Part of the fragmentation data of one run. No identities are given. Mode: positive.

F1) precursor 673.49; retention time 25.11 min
strong (>30%): 199.1692 227.2004
medium (5-30%): 200.1726 228.2038 653.5023 671.5131
weak (<5%): 654.5052

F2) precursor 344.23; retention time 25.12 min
strong (>30%): 98.9846 174.9922
medium (5-30%): 89.0603 133.0860 176.9891 251.0000

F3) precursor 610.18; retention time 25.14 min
strong (>30%): 227.2004
medium (5-30%): 133.0861 228.2037 239.0946 285.0093 299.0615 355.0695 356.0703

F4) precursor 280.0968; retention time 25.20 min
strong (>30%): 118.9429 136.9532 149.0233 160.9895 179.0001
medium (5-30%): 57.0707 90.9483 150.0267 180.0025

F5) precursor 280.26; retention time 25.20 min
strong (>30%): 149.0233 160.9895 179.0001
medium (5-30%): 118.9428 136.9532 180.0025

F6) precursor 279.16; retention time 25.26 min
strong (>30%): 149.0234 160.9896 179.0002
medium (5-30%): 118.9429 136.9533 150.0267 180.0027
weak (<5%): 161.9980 177.0047

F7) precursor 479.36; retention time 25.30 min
strong (>30%): 199.1693 227.2005
medium (5-30%): 133.0860 228.2038 299.0613 425.8274
weak (<5%): 223.0635

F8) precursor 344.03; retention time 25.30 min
strong (>30%): 98.9846 174.9922
medium (5-30%): 89.0603 133.0860 176.9890 251.0000

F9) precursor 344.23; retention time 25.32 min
strong (>30%): 98.9846 174.9921
medium (5-30%): 89.0603 133.0860 176.9890 250.9999

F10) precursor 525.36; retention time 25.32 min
strong (>30%): 199.1692 227.2003
medium (5-30%): 200.1725 228.2037
weak (<5%): 133.0859 425.8268

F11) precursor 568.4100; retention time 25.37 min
strong (>30%): 199.1692 227.2004
medium (5-30%): 133.0860 200.1728 228.2039

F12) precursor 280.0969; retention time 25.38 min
strong (>30%): 118.9428 136.9532 149.0233 160.9895 179.0000
medium (5-30%): 57.0707 90.9482 150.0267 180.0026
weak (<5%): 72.9378

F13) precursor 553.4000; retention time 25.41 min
strong (>30%): 227.2005 255.2317
medium (5-30%): 133.0860 228.2039 256.2309

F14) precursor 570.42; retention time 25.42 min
strong (>30%): 199.1692 227.2004
medium (5-30%): 133.0860 200.1729 228.2037

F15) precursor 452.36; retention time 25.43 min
strong (>30%): 199.1693 227.2005
medium (5-30%): 98.9847 117.0913 133.0860 228.2038
weak (<5%): 115.0757

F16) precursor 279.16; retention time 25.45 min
strong (>30%): 149.0233 160.9895 179.0001
medium (5-30%): 118.9428 136.9532 150.0267 180.0026
weak (<5%): 177.0051

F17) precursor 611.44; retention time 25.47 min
strong (>30%): 227.2004
medium (5-30%): 228.2037 239.0946 285.0093 299.0614 355.0695 356.0704
weak (<5%): 199.1691 286.0095 357.0672

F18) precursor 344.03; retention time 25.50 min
strong (>30%): 98.9846 174.9922
medium (5-30%): 89.0603 133.0860 176.9890 250.9999
weak (<5%): 113.0601

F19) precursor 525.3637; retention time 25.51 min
strong (>30%): 199.1693 227.2004
medium (5-30%): 89.0603 200.1727 228.2040
weak (<5%): 133.0861

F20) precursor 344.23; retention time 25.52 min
strong (>30%): 98.9846 174.9921
medium (5-30%): 89.0603 133.0860 176.9890 250.9999

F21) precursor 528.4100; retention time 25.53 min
strong (>30%): 199.1691 200.1725 227.2003
medium (5-30%): 113.0600 133.0860 228.2037 264.0650 304.0959 362.1384
weak (<5%): 173.0717

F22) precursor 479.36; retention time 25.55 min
strong (>30%): 199.1693 227.2005
medium (5-30%): 133.0861 223.0635 228.2038 299.0613 425.8276

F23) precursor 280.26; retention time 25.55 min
strong (>30%): 149.0233 160.9894 179.0000
medium (5-30%): 118.9428 136.9532 180.0024

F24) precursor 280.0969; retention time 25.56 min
strong (>30%): 118.9429 136.9532 149.0233 160.9895 179.0001
medium (5-30%): 57.0707 90.9483 180.0027
weak (<5%): 150.0267

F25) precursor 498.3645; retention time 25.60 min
strong (>30%): 199.1691 227.2002
medium (5-30%): 89.0602 200.1725 228.2038
weak (<5%): 59.0499 133.0859

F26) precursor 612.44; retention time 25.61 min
strong (>30%): 227.2005
medium (5-30%): 228.2037 239.0947 285.0093 299.0613 355.0697

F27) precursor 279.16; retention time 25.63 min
strong (>30%): 149.0233 160.9894 179.0000
medium (5-30%): 118.9428 136.9532 180.0024
weak (<5%): 177.0050

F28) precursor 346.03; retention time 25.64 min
strong (>30%): 98.9846 174.9922
medium (5-30%): 89.0603 133.0860 176.9890

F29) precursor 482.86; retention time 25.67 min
strong (>30%): 199.1692
medium (5-30%): 133.0860 200.1725 227.2003
weak (<5%): 228.2036

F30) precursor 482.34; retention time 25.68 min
strong (>30%): 199.1692
medium (5-30%): 133.0860 200.1725 227.2004 228.2037
weak (<5%): 117.0913

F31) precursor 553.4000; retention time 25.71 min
strong (>30%): 227.2005 255.2317
medium (5-30%): 133.0860 228.2038 256.2308

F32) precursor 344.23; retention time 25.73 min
strong (>30%): 98.9847 174.9922
medium (5-30%): 89.0603 133.0860 176.9891
weak (<5%): 251.0000

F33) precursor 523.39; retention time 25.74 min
strong (>30%): 227.2004
medium (5-30%): 199.1692 228.2037 299.0614 301.0591 407.8166 425.8271 443.8381 481.8157

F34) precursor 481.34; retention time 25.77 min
strong (>30%): 199.1693 227.2004
medium (5-30%): 117.0913 133.0860 200.1725 228.2038

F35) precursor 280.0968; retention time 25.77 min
strong (>30%): 118.9428 136.9532 149.0233 160.9894 179.0001
medium (5-30%): 57.0707 90.9482 180.0026
weak (<5%): 150.0266

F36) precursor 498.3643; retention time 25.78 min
strong (>30%): 199.1692 227.2004
medium (5-30%): 89.0603 200.1727 228.2040
weak (<5%): 59.0500 113.0600

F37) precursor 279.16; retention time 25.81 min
strong (>30%): 149.0232 160.9893 178.9999
medium (5-30%): 118.9427 136.9531 180.0022
weak (<5%): 177.0049

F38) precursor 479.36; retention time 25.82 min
strong (>30%): 199.1692 227.2004
medium (5-30%): 133.0860 228.2038 299.0613 401.2873 425.8269 443.8376
weak (<5%): 223.0633

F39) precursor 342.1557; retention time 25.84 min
strong (>30%): 98.9846
medium (5-30%): 88.0221 89.0603 133.0860 135.9886 174.9921 240.2319 300.1084 342.1552

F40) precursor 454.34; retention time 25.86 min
strong (>30%): 199.1693
medium (5-30%): 89.0603 200.1726 227.2004

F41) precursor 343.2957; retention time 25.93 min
strong (>30%): 98.9846 240.2320
medium (5-30%): 88.0221 89.0603 133.0860 135.9886 174.9921 241.2354
weak (<5%): 300.1084

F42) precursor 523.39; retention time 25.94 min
strong (>30%): 227.2004
medium (5-30%): 199.1693 228.2038 299.0612 300.0619 301.0590 425.8270 443.8379 481.8158
weak (<5%): 407.8168

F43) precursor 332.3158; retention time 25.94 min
strong (>30%): 98.9846
medium (5-30%): 270.2788 332.3156
weak (<5%): 57.0707 121.0650

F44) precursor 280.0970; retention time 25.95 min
strong (>30%): 118.9428 136.9532 149.0233 160.9895 179.0001
medium (5-30%): 57.0707 90.9482 180.0025
weak (<5%): 88.0221 150.0267

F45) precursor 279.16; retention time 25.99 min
strong (>30%): 160.9895 179.0001
medium (5-30%): 118.9428 136.9532 149.0233 180.0026
weak (<5%): 177.0051

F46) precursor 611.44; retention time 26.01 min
strong (>30%): 227.2003
medium (5-30%): 228.2037 239.0945 285.0091 299.0614 355.0694
weak (<5%): 356.0700

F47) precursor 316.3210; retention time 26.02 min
strong (>30%): 106.0866 316.3206
medium (5-30%): 57.0707 69.0706 71.0863 81.0705 85.1018 88.0763 95.0860 109.1014

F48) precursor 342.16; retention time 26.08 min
strong (>30%): 98.9847 174.9922 240.2321
medium (5-30%): 89.0603 133.0861 241.2354 250.9999
weak (<5%): 342.1552

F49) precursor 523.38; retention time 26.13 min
strong (>30%): 227.2004
medium (5-30%): 228.2037 299.0612 301.0591 425.8268 443.8374 481.8158
weak (<5%): 300.0623 407.8164

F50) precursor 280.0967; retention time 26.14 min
strong (>30%): 118.9429 136.9532 149.0233 160.9895 179.0001
medium (5-30%): 57.0707 90.9482 180.0027
weak (<5%): 150.0266

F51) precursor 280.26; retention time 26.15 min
strong (>30%): 149.0234 160.9895 179.0001
medium (5-30%): 118.9429 136.9533 180.0026

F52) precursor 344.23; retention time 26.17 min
strong (>30%): 98.9846 174.9922
medium (5-30%): 89.0603 133.0860 176.9890 240.2320 250.9998

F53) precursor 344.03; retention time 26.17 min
strong (>30%): 98.9846 174.9922
medium (5-30%): 89.0603 133.0860 176.9890 240.2319 250.9999

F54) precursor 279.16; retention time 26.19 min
strong (>30%): 160.9894 179.0000
medium (5-30%): 118.9428 136.9532 149.0233 177.0050 180.0023

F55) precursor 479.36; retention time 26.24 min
strong (>30%): 227.2005
medium (5-30%): 133.0860 199.1693 228.2038 401.2873 425.8270
weak (<5%): 103.0758 299.0617 443.8382

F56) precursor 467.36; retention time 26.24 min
strong (>30%): 227.2005
medium (5-30%): 104.1075 105.0339 133.0861 199.1693 228.2039 249.9922 253.0157 255.2317 266.9585

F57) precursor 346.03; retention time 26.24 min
strong (>30%): 98.9846
medium (5-30%): 89.0603 133.0860 174.9922 176.9890 227.2004

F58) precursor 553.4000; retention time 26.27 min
strong (>30%): 227.2004 255.2317
medium (5-30%): 133.0860 228.2038 256.2350
weak (<5%): 221.1327

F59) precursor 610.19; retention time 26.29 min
strong (>30%): 227.2004
medium (5-30%): 169.0259 228.2037 239.0948 285.0094 299.0612 355.0696
weak (<5%): 356.0701

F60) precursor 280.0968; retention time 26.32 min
strong (>30%): 118.9429 136.9532 149.0234 160.9895 179.0001
medium (5-30%): 57.0707 90.9483 180.0025
weak (<5%): 150.0267

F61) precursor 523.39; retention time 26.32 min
strong (>30%): 227.2003
medium (5-30%): 228.2037 299.0614 301.0590 425.8270 443.8379 481.8149
weak (<5%): 300.0614 407.8160

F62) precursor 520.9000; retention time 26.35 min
strong (>30%): 167.0554 227.2004 299.0614 300.0619
medium (5-30%): 125.0001 133.0860 149.0448 169.0260 301.0592 344.9762

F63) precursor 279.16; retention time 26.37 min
strong (>30%): 149.0233 160.9894 179.0000
medium (5-30%): 118.9428 136.9532 180.0025
weak (<5%): 177.0049

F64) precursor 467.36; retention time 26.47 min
strong (>30%): 133.0860 227.2005
medium (5-30%): 104.1075 105.0339 199.1692 228.2039 249.9922 253.0161 255.2318 266.9584

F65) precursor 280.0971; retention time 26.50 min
strong (>30%): 118.9429 136.9532 149.0233 160.9895 179.0001
medium (5-30%): 57.0707 90.9482 180.0026
weak (<5%): 150.0267

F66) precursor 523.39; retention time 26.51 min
strong (>30%): 227.2005
medium (5-30%): 228.2038 425.8271
weak (<5%): 443.8380 481.8157

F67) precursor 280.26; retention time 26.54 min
strong (>30%): 149.0234 160.9895 179.0001
medium (5-30%): 118.9429 136.9533 180.0025

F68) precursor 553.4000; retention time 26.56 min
strong (>30%): 227.2005 255.2317
medium (5-30%): 133.0860 228.2039 256.2351

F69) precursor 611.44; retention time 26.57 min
strong (>30%): 227.2006
medium (5-30%): 228.2039 239.0948 285.0095 299.0615 355.0699 356.0703

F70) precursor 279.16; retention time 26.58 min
strong (>30%): 149.0233 160.9895 179.0001
medium (5-30%): 118.9428 136.9532 177.0050 180.0026
weak (<5%): 150.0266

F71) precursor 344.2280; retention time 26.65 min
strong (>30%): 98.9847
medium (5-30%): 89.0603 174.9922 327.0777
weak (<5%): 133.0861

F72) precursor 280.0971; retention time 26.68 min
strong (>30%): 118.9429 136.9533 149.0234 160.9895 179.0001
medium (5-30%): 57.0707 90.9483 180.0026

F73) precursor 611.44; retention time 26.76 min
strong (>30%): 227.2005
medium (5-30%): 228.2038 239.0948 285.0094 299.0615 355.0697
weak (<5%): 356.0704

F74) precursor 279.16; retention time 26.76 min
strong (>30%): 149.0233 160.9895 179.0001
medium (5-30%): 118.9428 136.9532 180.0024
weak (<5%): 177.0050

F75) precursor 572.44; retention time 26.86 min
strong (>30%): 227.2005
medium (5-30%): 133.0861 157.1224 175.1331 177.1124 228.2039 233.1746 513.1953
weak (<5%): 447.2919

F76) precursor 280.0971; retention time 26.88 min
strong (>30%): 118.9429 136.9533 149.0234 160.9895 179.0002
medium (5-30%): 57.0708 90.9482 180.0027

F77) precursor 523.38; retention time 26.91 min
strong (>30%): 227.2005
medium (5-30%): 228.2038 301.0588 425.8273
weak (<5%): 299.0614 443.8380 481.8158

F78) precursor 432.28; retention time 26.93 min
strong (>30%): 98.9847 119.0858 133.0860
medium (5-30%): 120.0891 135.0806 177.1122 208.9533 210.9504 227.2005 291.1248

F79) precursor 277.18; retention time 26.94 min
strong (>30%): 149.0233
medium (5-30%): 109.0319 177.0049 221.1171 235.1691 277.1797
weak (<5%): 81.0009

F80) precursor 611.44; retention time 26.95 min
strong (>30%): 227.2005
medium (5-30%): 228.2037 239.0947 285.0093 299.0615 355.0696
weak (<5%): 356.0703

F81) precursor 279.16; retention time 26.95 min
strong (>30%): 160.9894 179.0000
medium (5-30%): 118.9428 136.9532 149.0233 180.0025
weak (<5%): 177.0051

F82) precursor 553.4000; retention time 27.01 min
strong (>30%): 227.2005
medium (5-30%): 133.0860 228.2039 255.2317

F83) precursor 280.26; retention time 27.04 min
strong (>30%): 149.0234 160.9896 179.0002
medium (5-30%): 118.9429 136.9533 180.0026
weak (<5%): 150.0268

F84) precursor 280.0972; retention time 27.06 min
strong (>30%): 118.9429 136.9533 149.0234 160.9895 179.0001
medium (5-30%): 57.0707 90.9483 180.0025

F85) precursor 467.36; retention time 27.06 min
strong (>30%): 133.0860 227.2005
medium (5-30%): 104.1075 105.0339 177.1125 228.2040 249.9921 255.2316 256.2347 266.9596

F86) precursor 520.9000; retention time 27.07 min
strong (>30%): 167.0555 227.2004 299.0615 300.0621
medium (5-30%): 133.0861 149.0450 239.0950 301.0592 344.9760 345.9757

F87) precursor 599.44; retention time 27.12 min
strong (>30%): 133.0861 227.2005 255.2318
medium (5-30%): 177.1121 213.1852 228.2039 256.2359

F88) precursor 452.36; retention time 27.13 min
strong (>30%): 98.9847 227.2005
medium (5-30%): 208.9533 210.9503 228.2038
weak (<5%): 117.0914

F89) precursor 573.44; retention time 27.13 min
strong (>30%): 133.0860 227.2004 228.2038
medium (5-30%): 134.0893 141.1638 175.1329 177.1123 229.2086 389.2495 513.1934

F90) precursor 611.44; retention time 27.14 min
strong (>30%): 227.2005
medium (5-30%): 228.2038 239.0948 285.0095 299.0615 355.0697
weak (<5%): 356.0702

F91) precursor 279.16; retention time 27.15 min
strong (>30%): 160.9895 179.0000
medium (5-30%): 118.9428 136.9532 149.0233 180.0025
weak (<5%): 177.0049

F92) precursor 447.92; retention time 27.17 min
strong (>30%): 98.9847 208.9533
medium (5-30%): 210.9502 320.9191 446.3830
weak (<5%): 227.2004 247.0263 360.0286 361.0264

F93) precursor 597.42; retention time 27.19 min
strong (>30%): 227.2005 255.2318
medium (5-30%): 133.0861 157.1224 175.1328 228.2039 285.0095 286.0092 287.0068
weak (<5%): 357.0684

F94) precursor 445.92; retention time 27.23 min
strong (>30%): 98.9847 208.9532
medium (5-30%): 149.0449 167.0555 210.9501 318.9221 320.9192 359.0281 360.0285 361.0260

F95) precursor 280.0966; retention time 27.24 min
strong (>30%): 118.9429 136.9532 149.0233 160.9895 179.0001
medium (5-30%): 57.0707 90.9482 180.0026
weak (<5%): 95.0861 150.0267

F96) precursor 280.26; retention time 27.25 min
strong (>30%): 160.9895 179.0001
medium (5-30%): 118.9428 136.9532 149.0233 180.0025

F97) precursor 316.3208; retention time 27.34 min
strong (>30%): 106.0867 316.3207
medium (5-30%): 57.0707 71.0863 85.1018 88.0763
weak (<5%): 70.0660 196.9201 225.0423 298.3100

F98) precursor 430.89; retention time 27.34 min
strong (>30%): 98.9847
medium (5-30%): 119.0858 133.0860 208.9528 210.9501

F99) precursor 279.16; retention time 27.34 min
strong (>30%): 149.0233 160.9895 179.0001
medium (5-30%): 118.9428 136.9532 180.0024
weak (<5%): 150.0266 177.0050

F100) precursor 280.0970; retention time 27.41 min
strong (>30%): 118.9428 136.9532 149.0233 160.9894 179.0000
medium (5-30%): 57.0707 90.9482 150.0266 180.0021
weak (<5%): 95.0860

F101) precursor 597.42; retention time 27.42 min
strong (>30%): 227.2005 255.2316
medium (5-30%): 133.0860 157.1223 175.1329 228.2041 233.1750 256.2343 309.1992

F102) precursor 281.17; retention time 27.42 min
strong (>30%): 149.0233 160.9895 179.0001
medium (5-30%): 118.9428 136.9532 150.0267 180.0024
weak (<5%): 90.9483 161.9961 197.0106

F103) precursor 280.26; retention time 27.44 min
strong (>30%): 149.0234 160.9895 179.0001
medium (5-30%): 118.9429 136.9533 180.0025

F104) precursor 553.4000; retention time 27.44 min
strong (>30%): 227.2006 255.2318
medium (5-30%): 133.0861 228.2039 256.2353

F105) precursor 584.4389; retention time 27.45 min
strong (>30%): 227.2006
medium (5-30%): 59.0500 103.0759 228.2039

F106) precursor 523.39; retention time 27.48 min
strong (>30%): 227.2005
medium (5-30%): 135.0805 228.2039 265.1797 299.0614 301.0597 425.8272
weak (<5%): 209.1171 300.0620 407.8170

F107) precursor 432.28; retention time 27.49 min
strong (>30%): 98.9847 119.0858 133.0860 218.9949
medium (5-30%): 135.0806 177.1121 227.2005 237.0053 260.0336 261.0411

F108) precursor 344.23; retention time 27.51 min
strong (>30%): 98.9847 174.9922
medium (5-30%): 89.0603 133.0861 176.9891
weak (<5%): 251.0001

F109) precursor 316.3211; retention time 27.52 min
strong (>30%): 106.0867 316.3208
medium (5-30%): 57.0707 70.0659 71.0863 85.1018 88.0763
weak (<5%): 253.8801 298.3097

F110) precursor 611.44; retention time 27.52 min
strong (>30%): 227.2005
medium (5-30%): 228.2038 239.0947 285.0094 299.0616 355.0698
weak (<5%): 356.0701

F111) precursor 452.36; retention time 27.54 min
strong (>30%): 227.2006
medium (5-30%): 98.9847 133.0860 228.2039
weak (<5%): 117.0914

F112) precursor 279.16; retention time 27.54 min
strong (>30%): 149.0234 160.9895 179.0002
medium (5-30%): 118.9429 136.9533 180.0027
weak (<5%): 150.0268 177.0051

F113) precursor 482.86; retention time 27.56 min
strong (>30%): 133.0860 227.2007
medium (5-30%): 117.0917 134.0896 141.1634 177.1122 185.1898 228.2046
weak (<5%): 113.0599

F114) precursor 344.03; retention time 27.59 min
strong (>30%): 98.9846 174.9922
medium (5-30%): 89.0603 133.0860 176.9891 251.0000

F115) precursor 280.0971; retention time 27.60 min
strong (>30%): 118.9429 136.9532 160.9895 179.0001
medium (5-30%): 90.9482 149.0233 180.0025
weak (<5%): 57.0707 72.9378

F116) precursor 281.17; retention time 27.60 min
strong (>30%): 149.0234 160.9895 179.0001
medium (5-30%): 118.9429 136.9533 150.0267 180.0026 281.1719
weak (<5%): 95.0861

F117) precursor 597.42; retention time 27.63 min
strong (>30%): 157.1223 175.1328 227.2005 255.2314
medium (5-30%): 228.2040 233.1749 285.0089 287.0068 309.2263
weak (<5%): 159.1381

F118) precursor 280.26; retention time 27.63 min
strong (>30%): 149.0233 160.9895 179.0001
medium (5-30%): 118.9429 136.9532 180.0026

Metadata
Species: Theonella swinhoei
MS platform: Q Exactive
Strain: yellow chemotype
Material: whole sponge
Title: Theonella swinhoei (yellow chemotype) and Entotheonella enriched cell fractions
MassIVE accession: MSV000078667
